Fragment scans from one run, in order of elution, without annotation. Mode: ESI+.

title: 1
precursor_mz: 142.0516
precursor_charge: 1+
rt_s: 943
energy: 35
Mz: [85.0080, 96.0529, 97.1018, 101.0255, 106.9787, 136.9964]
I: [12, 19, 13, 15, 13, 100]

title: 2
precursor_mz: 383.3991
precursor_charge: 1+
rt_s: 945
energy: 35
Mz: [72.0886, 91.9197, 200.8193, 247.7202, 266.9576, 267.9589, 282.9346, 290.9246, 307.3294, 377.7717]
I: [33, 32, 33, 26, 100, 52, 33, 48, 29, 29]

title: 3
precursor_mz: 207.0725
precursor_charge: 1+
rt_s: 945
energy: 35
Mz: [57.9666, 100.0248, 118.0351, 137.9955, 143.0303, 158.8455, 161.0409, 198.9710]
I: [11, 39, 31, 12, 100, 13, 44, 39]

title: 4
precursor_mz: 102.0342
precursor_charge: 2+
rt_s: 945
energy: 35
Mz: [56.9655, 58.0659, 59.0611, 60.9584, 67.5105, 70.0132, 74.0608, 74.0971, 76.5158, 78.7951, 79.0185, 88.0237, 90.5263, 97.0080, 99.5315, 120.0240, 126.2953, 127.7432]
I: [46, 6, 4, 100, 10, 7, 17, 22, 15, 3, 53, 36, 6, 11, 5, 5, 3, 3]

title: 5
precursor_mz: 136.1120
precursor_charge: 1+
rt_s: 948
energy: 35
Mz: [121.0887, 136.1121]
I: [2, 100]

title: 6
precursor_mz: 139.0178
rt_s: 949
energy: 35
Mz: [56.9655, 63.9341, 76.9304, 97.9916, 116.0022, 134.0125]
I: [100, 8, 8, 17, 15, 15]

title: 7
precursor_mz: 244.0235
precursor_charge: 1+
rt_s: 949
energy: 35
Mz: [83.0245, 100.0248, 118.0350, 135.1591, 150.9767, 166.8859, 179.9811, 197.9922, 199.8329, 202.9970, 215.9567, 219.0754, 221.0077, 226.1808, 233.9673, 238.9342, 238.9728, 239.0110]
I: [5, 42, 25, 5, 6, 5, 49, 100, 6, 18, 28, 5, 17, 11, 21, 9, 18, 6]

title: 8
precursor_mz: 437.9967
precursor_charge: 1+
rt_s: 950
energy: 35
Mz: [52.0133, 62.8959, 63.0325, 96.9277, 109.9242, 145.1922, 155.9079, 186.0651, 204.1446, 240.1710, 271.7950, 274.9602, 303.0480]
I: [30, 30, 30, 33, 27, 33, 32, 34, 34, 32, 34, 100, 29]

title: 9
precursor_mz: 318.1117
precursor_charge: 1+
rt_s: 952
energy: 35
Mz: [201.0070, 214.1141, 219.0175, 230.0332, 248.0437, 254.0331, 268.0489, 270.0643, 272.0434, 272.0799, 286.0597, 288.0747, 289.9247, 290.0904, 294.9270, 295.0956, 313.1064, 318.1116]
I: [6, 25, 12, 11, 45, 22, 11, 19, 14, 15, 6, 15, 6, 71, 4, 71, 100, 14]

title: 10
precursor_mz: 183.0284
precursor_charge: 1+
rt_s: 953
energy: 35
Mz: [110.0715, 118.9861, 134.9991, 135.9916, 135.9997, 136.9963, 153.0092, 154.0101, 155.0068, 160.0122, 166.1339, 178.0228, 183.0282]
I: [6, 3, 3, 2, 4, 78, 2, 5, 100, 29, 3, 49, 3]

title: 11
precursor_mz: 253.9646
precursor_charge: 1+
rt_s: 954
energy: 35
Mz: [63.9626, 69.0359, 80.0132, 125.1203, 141.9199, 178.8343, 181.1600, 199.8792, 212.9383, 219.8472, 230.9487, 248.9467, 253.9647]
I: [3, 3, 3, 4, 4, 4, 3, 3, 100, 11, 91, 41, 20]

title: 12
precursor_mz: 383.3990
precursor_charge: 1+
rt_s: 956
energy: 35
Mz: [94.9380, 162.0230, 175.2043, 214.2343, 266.9575, 267.9582, 282.9345, 289.9258, 289.9758, 290.9244, 301.9763, 304.7881, 308.9361]
I: [6, 7, 7, 100, 27, 11, 8, 10, 7, 21, 11, 8, 7]

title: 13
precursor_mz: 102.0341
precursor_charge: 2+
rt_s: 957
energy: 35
Mz: [56.9656, 57.0705, 58.0659, 59.0612, 59.6804, 60.9584, 67.5106, 72.0814, 72.6049, 74.0607, 74.0972, 76.5158, 79.0185, 88.0237, 90.5263, 97.0081, 99.5316, 123.6298]
I: [41, 3, 9, 4, 3, 100, 19, 5, 4, 18, 24, 7, 49, 34, 8, 11, 5, 4]

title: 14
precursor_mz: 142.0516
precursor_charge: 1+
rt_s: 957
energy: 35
Mz: [58.0195, 96.0529, 101.0255, 136.9963, 137.0015]
I: [9, 19, 13, 100, 18]

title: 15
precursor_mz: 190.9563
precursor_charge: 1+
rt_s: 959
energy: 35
Mz: [51.9749, 65.9600, 79.9661, 102.0192, 108.9046, 116.0705, 117.0741, 190.9564]
I: [5, 5, 5, 6, 8, 7, 9, 100]

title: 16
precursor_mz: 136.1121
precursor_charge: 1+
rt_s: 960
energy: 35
Mz: [121.0889, 136.1121]
I: [2, 100]

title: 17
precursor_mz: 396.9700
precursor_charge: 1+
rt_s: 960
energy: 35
Mz: [84.0378, 118.1049, 129.8941, 134.1074, 192.9895, 210.7804, 211.0000, 216.0053, 239.0216, 280.9026, 326.8854, 355.4081]
I: [32, 34, 39, 33, 100, 34, 51, 90, 38, 41, 41, 35]

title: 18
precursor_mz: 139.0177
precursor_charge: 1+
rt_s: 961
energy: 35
Mz: [54.9015, 54.9068, 56.9656, 86.9868, 97.9919, 116.0021, 134.0124]
I: [7, 7, 100, 7, 14, 15, 15]

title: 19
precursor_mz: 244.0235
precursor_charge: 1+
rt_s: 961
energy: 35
Mz: [86.0603, 100.0246, 118.0352, 158.9350, 179.9812, 197.9921, 202.9969, 215.9563, 218.9516, 218.9648, 221.0085, 226.1084, 226.1800, 227.1835, 233.9669, 238.9342, 238.9724]
I: [5, 32, 24, 8, 44, 100, 15, 16, 12, 17, 17, 7, 13, 8, 13, 14, 17]

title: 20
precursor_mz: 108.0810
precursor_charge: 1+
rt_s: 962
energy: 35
Mz: [61.9402, 72.0767, 99.1238, 99.8626, 108.0811]
I: [2, 2, 2, 2, 100]

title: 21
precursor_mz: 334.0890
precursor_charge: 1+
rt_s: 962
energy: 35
Mz: [81.9703, 148.1198, 234.9944, 267.8876, 286.0415, 288.0574, 304.0523, 306.0681, 309.1841, 311.0735, 329.0858]
I: [4, 4, 6, 4, 9, 100, 10, 72, 4, 11, 7]

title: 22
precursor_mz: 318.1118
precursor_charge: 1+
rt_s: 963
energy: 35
Mz: [128.0560, 201.0067, 219.0171, 230.0333, 248.0437, 254.0329, 268.0486, 270.0644, 272.0438, 272.0798, 277.0862, 286.0589, 288.0750, 289.9244, 290.0906, 295.0959, 313.1064, 318.1121]
I: [4, 7, 8, 11, 50, 21, 6, 23, 15, 16, 3, 7, 19, 6, 68, 70, 100, 16]

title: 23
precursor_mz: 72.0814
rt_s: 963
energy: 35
Mz: [55.0550, 56.0502, 57.0581, 72.0814]
I: [14, 1, 5, 100]

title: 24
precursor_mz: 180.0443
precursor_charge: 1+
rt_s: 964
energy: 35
Mz: [116.9885, 134.9989, 153.0094, 158.0148, 176.0254]
I: [4, 87, 100, 32, 51]

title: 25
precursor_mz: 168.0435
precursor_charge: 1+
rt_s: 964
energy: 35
Mz: [78.0225, 84.0119, 100.0249, 101.0253, 102.0223, 104.0017, 119.0362, 120.0327, 122.0119, 125.0380, 127.0178, 140.0044, 140.0224, 143.0485, 145.0277, 163.0204, 163.0383, 168.0436]
I: [3, 6, 3, 3, 89, 5, 3, 72, 32, 9, 2, 5, 17, 5, 100, 8, 38, 15]

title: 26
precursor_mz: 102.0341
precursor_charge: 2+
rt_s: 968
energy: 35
Mz: [56.9656, 58.0659, 60.9584, 67.5105, 69.0305, 70.0132, 72.0814, 74.0607, 74.0971, 76.5158, 79.0184, 79.5200, 88.0236, 97.0081, 99.5316, 120.0325, 123.6763, 158.9811]
I: [46, 8, 100, 19, 4, 8, 4, 20, 25, 9, 48, 4, 30, 15, 4, 4, 4, 4]

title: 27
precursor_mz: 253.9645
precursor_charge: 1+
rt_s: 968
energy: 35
Mz: [51.9836, 180.1017, 180.1156, 212.9383, 230.9488, 248.9469, 253.9648]
I: [3, 3, 3, 92, 100, 37, 14]

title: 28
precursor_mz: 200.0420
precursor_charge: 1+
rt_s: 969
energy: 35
Mz: [72.0901, 109.0834, 132.9660, 135.9917, 135.9998, 150.9766, 152.9739, 153.0095, 154.0103, 159.0161, 170.9845, 173.9926, 176.9511, 176.9799, 176.9885, 177.0264, 194.9867, 200.0419]
I: [12, 12, 23, 13, 52, 41, 14, 13, 63, 40, 13, 12, 21, 15, 16, 100, 58, 12]

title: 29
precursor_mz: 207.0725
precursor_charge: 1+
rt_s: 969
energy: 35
Mz: [100.0248, 104.0564, 118.0352, 143.0303, 153.9349, 161.0407, 162.1448, 178.1456, 198.9704]
I: [39, 19, 38, 100, 18, 45, 20, 20, 40]

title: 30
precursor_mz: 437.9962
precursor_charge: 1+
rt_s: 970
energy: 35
Mz: [72.0774, 92.1027, 159.1071, 166.9300, 239.1495, 274.9601, 285.2991, 296.9717, 301.9760, 326.8886, 380.0125]
I: [21, 15, 16, 14, 18, 100, 16, 14, 31, 16, 18]

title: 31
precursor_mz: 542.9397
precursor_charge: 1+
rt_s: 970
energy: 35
Mz: [109.8661, 117.1302, 117.1542, 208.8908, 213.0737, 213.8217, 227.9188, 250.9796, 263.1606, 288.3080]
I: [40, 49, 42, 42, 42, 41, 39, 100, 45, 51]

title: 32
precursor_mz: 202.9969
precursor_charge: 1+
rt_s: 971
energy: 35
Mz: [55.9240, 82.0143, 100.0247, 118.0351, 123.0405, 128.9535, 141.0510, 156.9668, 156.9746, 156.9959, 158.9702, 161.0958, 174.9855, 179.9810, 179.9905, 197.9916, 198.0013, 202.9969]
I: [4, 8, 86, 57, 5, 29, 4, 5, 13, 4, 4, 15, 20, 66, 49, 100, 32, 9]

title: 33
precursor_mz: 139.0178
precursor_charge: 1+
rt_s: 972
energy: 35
Mz: [52.9362, 56.9656, 72.9838, 73.0084, 83.9929, 97.9917, 116.0022, 134.0127]
I: [8, 100, 7, 9, 9, 20, 19, 13]

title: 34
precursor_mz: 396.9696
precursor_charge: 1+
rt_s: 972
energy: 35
Mz: [69.0938, 72.0667, 93.9224, 110.1376, 192.9894, 203.0778, 210.9998, 216.0051, 234.0154, 309.2580, 326.8863, 370.8992, 370.9265, 376.3514, 378.3647]
I: [40, 40, 39, 47, 91, 35, 90, 100, 70, 40, 88, 71, 43, 47, 41]

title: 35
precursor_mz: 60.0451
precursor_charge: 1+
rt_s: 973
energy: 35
Mz: [60.0451, 60.0582, 60.0645]
I: [100, 27, 78]

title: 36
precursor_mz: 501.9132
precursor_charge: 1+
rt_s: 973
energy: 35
Mz: [67.9513, 75.9489, 82.9866, 136.8603, 214.1570, 250.9794, 253.7690, 253.9777, 337.0665, 365.0346, 380.4326, 470.4378]
I: [7, 8, 7, 9, 100, 19, 9, 9, 9, 8, 10, 7]

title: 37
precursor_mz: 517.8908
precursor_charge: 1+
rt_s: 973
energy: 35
Mz: [168.9758, 188.1447, 197.1917, 299.1379, 336.9002]
I: [78, 76, 85, 72, 100]

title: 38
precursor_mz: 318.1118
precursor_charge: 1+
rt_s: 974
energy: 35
Mz: [201.0064, 219.0175, 220.2288, 230.0334, 248.0437, 254.0330, 268.0493, 270.0645, 272.0441, 272.0796, 277.0846, 286.0587, 288.0747, 289.9249, 290.0903, 295.0956, 313.1064, 318.1118]
I: [4, 10, 7, 12, 46, 24, 8, 18, 11, 15, 4, 5, 19, 5, 72, 70, 100, 12]

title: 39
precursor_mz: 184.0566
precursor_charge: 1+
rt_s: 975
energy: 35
Mz: [117.0512, 118.0350, 119.9877, 135.0614, 136.0456, 136.9964, 137.9711, 137.9975, 143.0304, 154.0105, 155.0069, 156.0078, 160.0125, 161.0137, 161.0407, 178.0229, 179.0238, 179.0516]
I: [33, 19, 13, 24, 19, 34, 9, 100, 15, 8, 33, 87, 9, 39, 42, 10, 54, 14]

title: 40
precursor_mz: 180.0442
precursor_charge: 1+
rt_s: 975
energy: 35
Mz: [116.9885, 134.9989, 153.0094, 158.0149, 176.0254]
I: [4, 83, 100, 33, 50]

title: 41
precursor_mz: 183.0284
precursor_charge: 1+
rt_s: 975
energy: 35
Mz: [110.0715, 118.9863, 134.9989, 135.9917, 135.9997, 136.9964, 153.0095, 154.0101, 155.0068, 160.0122, 166.1336, 178.0227, 183.0287]
I: [7, 4, 3, 3, 4, 83, 4, 5, 100, 32, 3, 51, 4]

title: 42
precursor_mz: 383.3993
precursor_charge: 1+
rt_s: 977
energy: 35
Mz: [105.0818, 193.1337, 233.9474, 263.0181, 266.9565, 267.9581, 282.9347, 289.9258, 290.9237, 307.9368, 308.9351, 342.2000]
I: [17, 32, 18, 24, 100, 42, 36, 20, 22, 23, 51, 21]

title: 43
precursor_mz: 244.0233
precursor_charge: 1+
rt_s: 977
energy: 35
Mz: [52.9249, 100.0248, 118.0352, 159.1107, 179.9812, 197.9923, 202.9971, 213.8143, 215.0765, 215.9565, 215.9962, 220.2500, 221.0074, 226.1797, 233.9668, 238.9346, 238.9720]
I: [9, 40, 30, 9, 42, 87, 15, 9, 100, 12, 11, 8, 20, 20, 20, 9, 20]

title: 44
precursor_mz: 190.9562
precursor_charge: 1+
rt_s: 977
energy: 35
Mz: [58.9062, 59.0500, 99.0597, 112.9286, 117.0742, 190.9564]
I: [5, 7, 6, 6, 10, 100]

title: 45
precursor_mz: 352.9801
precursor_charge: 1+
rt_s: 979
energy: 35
Mz: [120.9081, 133.1397, 137.8632, 146.9487, 186.9510, 192.9890, 210.9999, 216.0047, 226.9585, 234.0160, 239.0216, 326.8859]
I: [17, 15, 16, 14, 15, 100, 64, 79, 18, 58, 40, 35]

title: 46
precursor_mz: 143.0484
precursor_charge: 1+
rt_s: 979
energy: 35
Mz: [60.9584, 64.0388, 64.0870, 93.0771, 100.0250, 100.1123, 102.0224, 118.0351, 119.9877, 120.0237, 120.0326, 137.9981]
I: [42, 27, 23, 22, 31, 38, 31, 62, 22, 100, 26, 54]

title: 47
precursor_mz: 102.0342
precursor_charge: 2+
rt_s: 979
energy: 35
Mz: [56.9656, 58.0658, 58.5054, 59.0611, 60.9584, 66.3090, 67.5106, 70.0133, 72.0816, 74.0607, 74.0972, 76.5157, 79.0184, 88.0236, 90.5262, 97.0080, 99.5315, 120.0236]
I: [44, 8, 6, 4, 100, 4, 17, 5, 5, 13, 21, 14, 43, 33, 7, 19, 10, 6]

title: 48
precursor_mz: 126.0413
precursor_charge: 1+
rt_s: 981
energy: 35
Mz: [56.9917, 85.0514, 101.0253, 102.0223, 103.0254, 119.0357, 120.0142, 120.0328, 121.0153, 121.0359]
I: [9, 19, 50, 100, 50, 45, 17, 58, 40, 55]

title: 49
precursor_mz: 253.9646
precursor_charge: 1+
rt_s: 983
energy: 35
Mz: [63.0261, 64.9477, 68.9824, 69.0486, 72.0337, 72.0787, 129.1445, 212.9381, 230.9486, 248.9465, 253.9635]
I: [3, 3, 3, 3, 4, 3, 3, 87, 100, 42, 14]

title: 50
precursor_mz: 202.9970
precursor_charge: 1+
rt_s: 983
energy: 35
Mz: [57.0707, 72.0882, 82.0142, 100.0247, 118.0352, 128.9536, 144.9276, 156.9673, 156.9748, 161.0960, 174.9851, 179.9810, 179.9906, 197.9916, 198.0014, 199.2496, 202.9973]
I: [3, 4, 6, 81, 51, 33, 8, 7, 17, 14, 24, 52, 54, 100, 43, 4, 8]

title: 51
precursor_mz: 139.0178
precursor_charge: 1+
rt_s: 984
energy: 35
Mz: [51.0428, 56.9656, 61.0591, 63.8935, 66.9594, 83.0186, 97.9916, 104.0537, 116.0022, 134.0122]
I: [9, 100, 8, 9, 10, 8, 22, 9, 18, 13]

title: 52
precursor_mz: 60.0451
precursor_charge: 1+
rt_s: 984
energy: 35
Mz: [60.0452, 60.0582, 60.0645]
I: [100, 25, 73]

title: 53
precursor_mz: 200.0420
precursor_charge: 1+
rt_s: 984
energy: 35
Mz: [58.9116, 132.9663, 134.0123, 134.9636, 135.9917, 136.0001, 150.9766, 151.9776, 152.9744, 154.0104, 159.0159, 173.9931, 176.9513, 177.0183, 177.0262, 194.9249, 194.9868, 200.0419]
I: [14, 18, 16, 22, 18, 55, 47, 18, 16, 63, 49, 19, 22, 19, 100, 20, 59, 14]

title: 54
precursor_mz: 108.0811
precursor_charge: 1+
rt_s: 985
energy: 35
Mz: [58.9495, 64.0163, 108.0811]
I: [2, 2, 100]

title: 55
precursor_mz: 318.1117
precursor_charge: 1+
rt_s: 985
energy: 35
Mz: [128.0558, 201.0066, 215.0094, 215.0225, 219.0170, 230.0334, 248.0436, 254.0328, 268.0487, 270.0645, 272.0435, 272.0797, 286.0590, 288.0745, 290.0904, 295.0959, 313.1064, 318.1122]
I: [4, 5, 6, 15, 9, 11, 45, 20, 9, 18, 12, 16, 4, 18, 73, 68, 100, 15]

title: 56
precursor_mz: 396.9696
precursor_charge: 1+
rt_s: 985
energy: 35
Mz: [84.0562, 142.8465, 192.9896, 210.9999, 214.8448, 214.8573, 216.0056, 234.0158, 239.0213, 258.7762, 272.1376, 280.9023, 326.8867, 370.8987]
I: [12, 13, 31, 41, 27, 100, 41, 21, 15, 12, 14, 15, 25, 16]

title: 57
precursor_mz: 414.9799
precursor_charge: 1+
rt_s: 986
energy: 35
Mz: [78.9097, 119.0858, 214.1462, 214.1594, 251.9809, 252.9925, 312.1596, 344.4270, 365.1783, 412.7319]
I: [9, 29, 40, 100, 28, 12, 10, 10, 12, 11]

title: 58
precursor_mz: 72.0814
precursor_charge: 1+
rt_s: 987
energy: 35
Mz: [53.0394, 55.0550, 56.0502, 57.0581, 72.0814]
I: [1, 12, 1, 5, 100]

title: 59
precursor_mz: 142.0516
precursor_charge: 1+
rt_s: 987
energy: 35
Mz: [61.0775, 63.9193, 70.0201, 70.0512, 82.9748, 96.0531, 119.0358, 132.8796, 136.9963]
I: [8, 9, 8, 9, 8, 23, 17, 9, 100]

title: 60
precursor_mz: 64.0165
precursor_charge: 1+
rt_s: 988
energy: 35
Mz: [56.6889, 61.1718, 64.0190]
I: [73, 100, 90]

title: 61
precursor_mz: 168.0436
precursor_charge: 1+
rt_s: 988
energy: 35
Mz: [84.0118, 100.0249, 102.0223, 104.0015, 118.0351, 119.0361, 120.0326, 122.0119, 125.0380, 127.0170, 140.0040, 140.0221, 143.0486, 145.0277, 163.0202, 163.0382, 168.0436]
I: [8, 3, 75, 4, 3, 3, 61, 28, 7, 3, 4, 16, 5, 100, 6, 34, 11]

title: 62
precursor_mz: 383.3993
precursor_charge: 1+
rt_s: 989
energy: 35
Mz: [63.8927, 79.8747, 193.0569, 218.9397, 226.9469, 245.1076, 248.9469, 266.9569, 267.9579, 290.9241, 308.9352, 313.1738, 324.9778]
I: [18, 20, 20, 19, 25, 21, 23, 100, 37, 32, 26, 19, 22]

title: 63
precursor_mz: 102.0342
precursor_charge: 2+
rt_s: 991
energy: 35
Mz: [56.9655, 58.0658, 60.9584, 67.5106, 69.1031, 72.0583, 72.0816, 74.0607, 74.0971, 76.5158, 79.0185, 88.0236, 90.5263, 97.0081, 99.5316, 100.3895, 120.0237, 120.0328]
I: [41, 7, 100, 21, 3, 4, 4, 14, 20, 8, 50, 35, 6, 20, 5, 3, 6, 4]

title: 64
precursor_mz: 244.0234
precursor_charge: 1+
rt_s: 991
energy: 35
Mz: [51.9343, 66.8873, 74.0183, 100.0246, 118.0350, 118.0996, 176.9512, 179.9810, 197.9921, 198.0012, 202.8038, 202.9972, 214.9555, 215.9564, 226.1799, 229.7346, 233.9670, 238.9717]
I: [10, 10, 11, 27, 24, 10, 11, 39, 100, 16, 9, 17, 13, 17, 21, 11, 24, 12]

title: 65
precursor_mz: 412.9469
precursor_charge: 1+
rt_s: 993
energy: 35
Mz: [67.0247, 86.8896, 124.0863, 125.9519, 180.2315, 208.9667, 252.9775, 259.3116, 272.9631, 275.9588, 275.9941, 293.9580, 378.2757]
I: [28, 32, 33, 30, 35, 73, 100, 31, 44, 41, 54, 43, 37]

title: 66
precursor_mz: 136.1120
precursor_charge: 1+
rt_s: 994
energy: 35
Mz: [121.0887, 136.1121]
I: [1, 100]

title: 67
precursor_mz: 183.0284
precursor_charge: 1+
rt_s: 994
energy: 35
Mz: [110.0715, 118.9860, 134.9989, 135.9920, 135.9998, 136.9964, 153.0093, 154.0103, 155.0068, 160.0122, 166.1335, 178.0228, 183.0284]
I: [6, 3, 2, 3, 4, 79, 4, 5, 100, 30, 3, 53, 3]

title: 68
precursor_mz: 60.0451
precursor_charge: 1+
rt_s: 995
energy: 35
Mz: [60.0452, 60.0582, 60.0645]
I: [100, 24, 74]

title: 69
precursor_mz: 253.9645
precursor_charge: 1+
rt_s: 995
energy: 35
Mz: [69.0717, 212.9382, 230.9486, 248.9467, 253.9647]
I: [3, 100, 87, 33, 13]

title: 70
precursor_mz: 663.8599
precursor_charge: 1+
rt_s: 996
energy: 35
Mz: [84.0957, 137.1715, 200.1498, 209.0350, 232.0750, 288.9265, 306.9378, 439.2013, 495.2660, 550.6635, 607.3923]
I: [30, 28, 29, 28, 35, 100, 56, 39, 56, 29, 39]

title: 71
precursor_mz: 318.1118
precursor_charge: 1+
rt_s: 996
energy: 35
Mz: [146.0663, 201.0069, 218.7505, 219.0165, 230.0328, 248.0437, 254.0329, 268.0486, 270.0645, 272.0441, 272.0796, 286.0599, 288.0748, 289.9240, 290.0904, 295.0957, 313.1064, 318.1118]
I: [3, 6, 8, 10, 13, 44, 27, 7, 17, 17, 16, 6, 18, 3, 74, 65, 100, 16]

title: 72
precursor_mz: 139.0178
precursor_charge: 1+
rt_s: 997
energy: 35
Mz: [56.9656, 69.8915, 97.9917, 102.0824, 116.0023, 134.0126]
I: [100, 8, 9, 10, 15, 18]

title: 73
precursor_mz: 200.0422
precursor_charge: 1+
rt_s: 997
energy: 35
Mz: [78.9172, 86.9271, 106.8895, 110.8776, 132.9661, 133.0919, 135.9998, 150.9763, 152.9740, 154.0106, 159.0085, 159.0158, 176.0256, 176.9517, 177.0262, 182.8210, 192.1317, 194.9865]
I: [12, 12, 12, 13, 31, 12, 56, 62, 36, 64, 14, 49, 20, 24, 100, 12, 15, 71]

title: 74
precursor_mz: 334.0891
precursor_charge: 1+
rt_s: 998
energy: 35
Mz: [99.9517, 203.0105, 203.9067, 214.2671, 243.0128, 246.0110, 246.1015, 270.0486, 286.0417, 288.0571, 304.0519, 306.0677, 311.0735, 329.0835]
I: [4, 5, 5, 60, 4, 7, 5, 6, 7, 100, 7, 89, 11, 8]

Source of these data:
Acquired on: Q Exactive
Sample: time: 0 hours; setting: Puget Sound seawater, 8 m depth, summer; material: marine particulate matter on filter; latitude and longitude as deposited: 48.15 N, 123.01 W; method: HILIC positive mode DDA; treatment: unamended control (no labelled homarine)
Title: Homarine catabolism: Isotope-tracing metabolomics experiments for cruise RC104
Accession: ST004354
